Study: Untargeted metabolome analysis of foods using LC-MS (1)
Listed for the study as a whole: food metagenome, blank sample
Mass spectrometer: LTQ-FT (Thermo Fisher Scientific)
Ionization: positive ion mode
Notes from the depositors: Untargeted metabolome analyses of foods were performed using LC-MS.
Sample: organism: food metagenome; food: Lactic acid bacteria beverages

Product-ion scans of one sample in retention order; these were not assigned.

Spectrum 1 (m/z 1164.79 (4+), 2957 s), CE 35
{1210.5941, 33},{1255.8943, 52},{1725.1287, 139},{1822.6487, 71},{1841.7302, 32},{1858.8749, 50},{1863.5150, 46},{1869.1414, 50},{1888.3842, 38},{1894.8705, 54},{1913.8375, 36},{1934.5868, 83},{1941.2780, 1000},{1946.4607, 55},{1947.9750, 56},{1953.4519, 141},{1965.1461, 91},{1967.0861, 30},{1967.7279, 56},{1971.0758, 443},{1975.2870, 43},{1977.4406, 593},{1978.6819, 71},{1981.0802, 114},{1983.2848, 192},{1984.4359, 60},{1987.9718, 56},{1991.5502, 286},{1993.2872, 64},{1995.6256, 91}

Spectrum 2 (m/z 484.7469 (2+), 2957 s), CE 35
{229.2043, 308},{315.1426, 35},{328.2236, 274},{329.2933, 35},{420.7520, 89},{450.1767, 83},{641.2140, 545},{642.2296, 140},{654.1559, 43},{740.3366, 1000},{741.4113, 296}

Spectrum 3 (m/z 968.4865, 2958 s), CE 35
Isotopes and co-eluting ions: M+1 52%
{713.0044, 38},{714.4486, 39},{740.3420, 257},{741.3438, 1000},{742.4225, 490}

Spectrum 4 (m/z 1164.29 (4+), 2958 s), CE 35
{1670.3126, 205},{1809.9633, 52},{1854.7059, 64},{1886.4186, 307},{1932.4098, 69},{1937.5066, 69},{1947.8694, 39},{1950.9872, 101},{1952.1718, 74},{1953.8331, 506},{1954.9357, 47},{1956.5548, 114},{1957.8495, 60},{1962.0057, 47},{1962.6877, 53},{1964.2878, 106},{1968.0671, 56},{1969.3214, 237},{1973.0490, 122},{1976.7336, 194},{1978.1014, 1000},{1980.0735, 58},{1982.6410, 68},{1984.1682, 245},{1986.7981, 30},{1987.9652, 501},{1993.5365, 490},{1994.7094, 111},{1997.9064, 91},{1998.9216, 207},{1999.7688, 94}

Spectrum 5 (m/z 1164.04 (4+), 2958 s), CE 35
{1137.7151, 32},{1834.0568, 42},{1881.5833, 548},{1883.7103, 33},{1895.9210, 39},{1906.7721, 36},{1916.6984, 215},{1929.2004, 34},{1930.4198, 61},{1931.6165, 413},{1938.1107, 130},{1940.3969, 34},{1941.1848, 30},{1944.3571, 183},{1948.2737, 79},{1950.4406, 60},{1951.4519, 37},{1952.6008, 32},{1956.6803, 1000},{1960.9944, 83},{1970.3806, 64},{1971.4728, 51},{1978.0636, 202},{1982.8551, 143},{1987.7206, 157},{1989.0399, 32},{1992.1228, 642},{1995.1619, 148},{1996.0985, 62},{1998.4540, 42}

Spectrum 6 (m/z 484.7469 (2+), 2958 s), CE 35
{229.1543, 359},{230.1754, 92},{315.0353, 46},{328.2802, 370},{329.3571, 104},{419.7850, 35},{421.1207, 87},{450.2272, 51},{451.2997, 46},{462.0810, 37},{476.1984, 33},{641.2839, 441},{642.2651, 479},{643.2127, 52},{654.4506, 38},{655.3376, 45},{740.3593, 555},{741.3625, 1000},{742.4483, 163},{838.3672, 35},{841.3416, 38}

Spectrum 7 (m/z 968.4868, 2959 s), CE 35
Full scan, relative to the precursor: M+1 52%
{643.4697, 50},{713.3788, 51},{714.3571, 85},{740.4953, 387},{741.3852, 786},{742.4254, 1000}

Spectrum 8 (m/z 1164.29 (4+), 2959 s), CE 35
{1735.3136, 92},{1763.1692, 80},{1826.3523, 333},{1843.7772, 77},{1852.9998, 264},{1865.1390, 86},{1871.2922, 92},{1880.1917, 106},{1880.8469, 105},{1884.8146, 115},{1886.7421, 97},{1888.9176, 337},{1899.3177, 80},{1905.7635, 453},{1912.7477, 69},{1917.9187, 81},{1918.9895, 345},{1925.4711, 72},{1932.7004, 149},{1936.8147, 139},{1952.3186, 829},{1954.1666, 97},{1956.3778, 258},{1958.1246, 70},{1959.4327, 1000},{1961.9418, 115},{1971.5945, 684},{1975.5989, 848},{1977.6917, 84},{1979.0065, 274},{1982.4200, 450},{1986.3303, 83},{1992.1090, 164},{1994.0214, 98},{1995.8041, 72},{1998.6075, 488}

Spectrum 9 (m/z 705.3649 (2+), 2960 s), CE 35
{491.3582, 167},{604.3600, 219},{609.1443, 67},{622.9713, 1000},{675.4628, 498},{676.5860, 40},{735.4296, 371},{736.4175, 34},{806.3942, 177},{919.5337, 369},{920.6968, 49},{1145.5933, 96},{1244.6790, 112}

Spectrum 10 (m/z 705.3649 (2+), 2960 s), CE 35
{326.1776, 42},{491.2581, 133},{573.5557, 63},{604.4718, 168},{605.4196, 59},{609.0399, 117},{623.1196, 1000},{624.0145, 77},{675.3654, 383},{676.3558, 104},{682.3312, 40},{735.3857, 356},{736.3033, 90},{806.5317, 164},{919.6376, 292},{920.6046, 117},{1145.5769, 77},{1146.6792, 50},{1244.5836, 43},{1246.7202, 33}

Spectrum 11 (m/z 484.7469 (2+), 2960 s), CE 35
{229.1241, 293},{230.2674, 65},{328.2411, 260},{329.2539, 111},{421.2052, 76},{450.2561, 80},{451.3221, 48},{476.3257, 30},{641.2651, 257},{642.2800, 433},{643.3725, 39},{655.1957, 38},{740.4448, 473},{741.3762, 1000},{742.4301, 137},{838.3287, 32},{841.4089, 36}

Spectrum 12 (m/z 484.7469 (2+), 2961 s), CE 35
{229.1906, 293},{230.2221, 77},{328.2394, 238},{329.3135, 112},{421.2167, 78},{421.8357, 33},{450.2092, 43},{451.1984, 40},{476.2047, 41},{613.2048, 30},{641.2462, 244},{642.2785, 518},{643.2399, 64},{655.3755, 35},{740.3278, 324},{741.3168, 1000},{742.4238, 200},{840.8332, 31},{841.7302, 33}
